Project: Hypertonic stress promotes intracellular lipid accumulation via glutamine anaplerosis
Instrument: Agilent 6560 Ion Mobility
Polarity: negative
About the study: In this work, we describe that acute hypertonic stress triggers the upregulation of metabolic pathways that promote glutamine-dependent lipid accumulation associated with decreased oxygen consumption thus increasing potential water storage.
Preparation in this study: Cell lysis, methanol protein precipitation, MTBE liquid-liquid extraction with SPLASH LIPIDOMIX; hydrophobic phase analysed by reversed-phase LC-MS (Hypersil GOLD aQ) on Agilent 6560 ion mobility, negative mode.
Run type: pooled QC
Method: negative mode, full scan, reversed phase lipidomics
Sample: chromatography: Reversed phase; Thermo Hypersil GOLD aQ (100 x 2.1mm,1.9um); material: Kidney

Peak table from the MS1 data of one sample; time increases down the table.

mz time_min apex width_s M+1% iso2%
1458.088 13.11 1.6e4 19 83 50
1416.076 13.11 1.6e4 15 89 -
1642.166 13.11 1.0e4 7 - -
1563.090 13.11 1.0e4 7 77 -
850.592 13.13 1.5e4 15 - -
1587.087 13.13 1.3e4 6 97 94
1631.140 13.14 2.3e4 10 - -
1697.154 13.14 1.5e4 10 93 -
1649.088 13.14 9.2e3 5 84 -
874.583 13.16 2.4e4 23 - -
1637.099 13.16 1.6e4 7 101 -
593.408 13.16 1.3e4 23 48 -
401.009 13.16 7.6e3 16 - -
835.589 13.18 2.3e4 8 - -
1418.087 13.18 1.1e4 15 - -
319.000 13.18 8.1e3 7 - -
777.690 13.18 8.0e3 22 - -
851.598 13.18 7.9e3 13 - -
605.586 13.19 1.9e4 9 52 -
679.622 13.19 1.8e4 22 53 -
914.642 13.19 1.6e4 6 56 -
399.009 13.19 8.4e3 10 - -
691.036 13.19 7.6e3 54 - -
649.611 13.21 1.4e4 52 52 -
859.581 13.21 1.1e4 9 - -
853.604 13.21 7.6e3 8 - -
573.027 13.21 7.6e3 14 - -
906.619 13.23 2.4e4 7 61 -
922.578 13.23 2.0e4 8 57 -
858.589 13.23 2.0e4 9 - -
824.573 13.23 1.8e4 10 - -
693.637 13.23 1.4e4 12 43 -
755.542 13.23 1.2e4 18 - -
1419.094 13.23 8.8e3 11 - -
1602.150 13.24 1.5e4 6 96 -
1462.875 13.24 1.5e4 7 91 -
1533.153 13.24 1.1e4 6 - -
799.551 13.24 1.1e4 5 - -
640.624 13.26 2.1e4 9 44 -
1647.141 13.28 1.4e4 8 85 -
846.548 13.28 1.3e4 7 - -
1588.151 13.28 1.3e4 6 100 -
1595.113 13.28 7.8e3 4 - -
886.606 13.29 2.4e4 7 - -
860.589 13.29 1.8e4 10 - -
690.507 13.29 1.7e4 8 51 -
1642.183 13.29 1.2e4 7 - -
1514.125 13.29 7.9e3 15 - -
796.550 13.31 1.4e4 11 - -
185.366 13.31 8.3e3 9 - -
185.117 13.31 8.0e3 6 - -
1632.132 13.33 2.0e4 11 98 53
1597.126 13.33 1.1e4 11 - -
194.835 13.34 1.6e4 7 38 -
194.582 13.34 1.6e4 7 - -
195.086 13.34 1.1e4 7 - -
194.331 13.34 9.5e3 8 - -
1450.082 13.36 1.8e4 7 89 44
201.413 13.36 1.4e4 8 - -
201.158 13.36 1.4e4 9 - -
172.944 13.36 9.7e3 5 - -
173.185 13.36 9.0e3 6 - -
201.668 13.36 8.7e3 7 - -
1434.069 13.38 2.2e4 10 83 40
179.237 13.38 1.1e4 7 - -
179.481 13.38 1.0e4 7 - -
200.902 13.38 8.2e3 7 - -
179.725 13.38 7.8e3 6 - -
654.531 13.39 2.3e4 8 44 -
185.613 13.39 9.2e3 9 - -
185.862 13.39 8.5e3 8 - -
178.993 13.39 8.2e3 10 - -
208.072 13.39 8.2e3 7 - -
784.510 13.41 1.6e4 13 47 -
239.059 13.41 1.3e4 6 - -
1658.152 13.41 1.1e4 11 109 67
771.572 13.43 2.0e4 11 - -
772.586 13.43 1.4e4 4 39 -
638.537 13.43 1.1e4 6 42 -
785.577 13.43 1.0e4 18 - -
1488.107 13.43 8.3e3 16 51 -
1675.169 13.44 1.7e4 8 100 58
173.045 13.44 1.2e4 15 - -
1473.120 13.44 9.0e3 7 78 -
241.010 13.44 7.9e3 7 - -
635.596 13.46 1.1e4 29 44 -
162.983 13.46 7.8e3 22 - -
145.050 13.46 7.6e3 12 - -
1495.095 13.48 1.7e4 8 - -
827.620 13.48 1.5e4 7 - -
1238.040 13.48 8.3e3 9 91 -
106.675 13.49 1.1e4 6 - -
106.475 13.49 1.1e4 6 - -
117.019 13.51 7.8e3 12 - -
1102.047 13.53 1.3e4 7 86 -
1252.052 13.53 1.0e4 9 86 -
624.521 13.53 9.0e3 13 49 -
1240.053 13.53 8.0e3 8 75 -
1390.124 13.54 1.9e4 10 96 99
1307.082 13.54 1.7e4 11 44 -
860.769 13.54 1.5e4 8 69 40
834.756 13.54 1.0e4 8 66 -
593.528 13.54 8.6e3 9 - -
755.547 13.56 1.5e4 5 - -
1468.081 13.56 1.2e4 21 88 -
688.526 13.56 9.4e3 17 45 -
129.019 13.56 9.0e3 31 - -
1344.083 13.58 2.2e4 7 79 44
772.552 13.58 2.0e4 14 48 -
1416.137 13.58 1.7e4 9 93 48
1364.100 13.58 1.7e4 9 91 -
1110.035 13.59 1.3e4 13 81 -
1515.092 13.61 1.1e4 7 - -
1441.104 13.61 1.1e4 11 103 58
1450.876 13.61 9.8e3 7 82 -
843.598 13.63 1.8e4 7 - -
622.525 13.63 8.1e3 9 - -
1321.083 13.64 2.3e4 18 44 -
820.554 13.64 1.7e4 9 - -
957.567 13.64 1.6e4 11 51 -
692.662 13.64 8.5e3 48 - -
1679.132 13.64 8.0e3 5 98 -
1580.139 13.66 9.4e3 29 - -
1577.150 13.66 9.2e3 23 - -
1567.124 13.68 1.4e4 8 75 51
853.637 13.68 1.2e4 23 67 -
1578.105 13.69 1.5e4 12 95 -
781.573 13.69 1.4e4 18 - -
844.552 13.69 1.2e4 5 67 -
1643.184 13.69 1.2e4 18 60 -
1641.134 13.69 8.8e3 10 - -
276.995 13.69 7.8e3 14 - -
1505.110 13.71 1.9e4 10 - -
836.545 13.71 1.9e4 10 - -
1554.138 13.71 1.4e4 23 109 79
591.571 13.71 1.3e4 39 - -
689.644 13.71 1.3e4 27 - -
1572.156 13.71 1.2e4 13 92 -
1589.174 13.71 9.4e3 27 - -
417.010 13.71 8.0e3 9 - -
307.004 13.71 7.6e3 8 - -
1520.119 13.73 2.4e4 13 94 -
773.573 13.73 1.6e4 7 - -
226.996 13.73 8.9e3 46 - -
619.600 13.73 8.5e3 26 - -
383.011 13.73 8.3e3 38 - -
1584.164 13.74 1.8e4 21 - -
719.655 13.74 1.2e4 76 - -
800.564 13.74 1.1e4 23 - -
1581.146 13.74 8.9e3 22 - -
433.012 13.74 7.8e3 31 - -
455.015 13.74 7.7e3 16 - -
1600.173 13.76 2.2e4 27 101 -
908.601 13.76 1.9e4 10 56 -
1626.197 13.76 1.7e4 15 91 56
823.565 13.76 1.2e4 8 69 -
1652.210 13.76 1.0e4 11 100 -
373.009 13.76 8.1e3 47 - -
369.002 13.76 7.8e3 18 - -
924.594 13.78 1.8e4 14 66 -
877.584 13.78 1.6e4 14 64 -
649.612 13.78 1.5e4 22 55 -
1479.098 13.78 1.2e4 21 - -
401.008 13.78 8.4e3 31 - -
777.697 13.79 1.2e4 29 - -
1582.146 13.79 8.3e3 23 - -
1165.756 13.81 1.9e4 8 74 -
581.526 13.81 1.0e4 60 - -
733.671 13.81 8.5e3 30 - -
837.606 13.81 8.2e3 7 - -
547.023 13.81 8.0e3 26 - -
826.590 13.82 2.3e4 9 - -
1191.772 13.82 1.0e4 8 71 -
1434.101 13.82 1.0e4 12 - -
1459.114 13.82 9.2e3 13 - -
745.611 13.82 7.8e3 4 - -
1480.108 13.84 2.4e4 10 87 -
903.597 13.84 1.7e4 13 59 -
1280.080 13.84 1.0e4 16 - -
852.612 13.84 9.8e3 15 - -
1424.048 13.84 9.4e3 4 98 -
906.617 13.84 8.6e3 7 - -
862.556 13.86 1.3e4 13 - -
679.622 13.86 1.2e4 34 - -
779.704 13.86 1.0e4 32 - -
715.538 13.86 9.2e3 8 - -
1516.101 13.87 2.2e4 12 87 -
631.602 13.87 1.1e4 12 - -
835.737 13.87 8.7e3 31 - -
624.557 13.87 8.2e3 5 - -
767.572 13.89 1.6e4 6 - -
886.578 13.89 1.2e4 11 - -
892.640 13.92 1.7e4 8 61 -
1585.168 13.92 1.6e4 21 - -
1518.107 13.92 1.4e4 21 82 -
1588.172 13.92 9.9e3 28 - -
1320.082 13.92 9.4e3 5 95 -
1340.098 13.92 7.7e3 4 - -
1506.131 13.94 2.4e4 10 90 -
1558.155 13.94 2.2e4 9 92 -
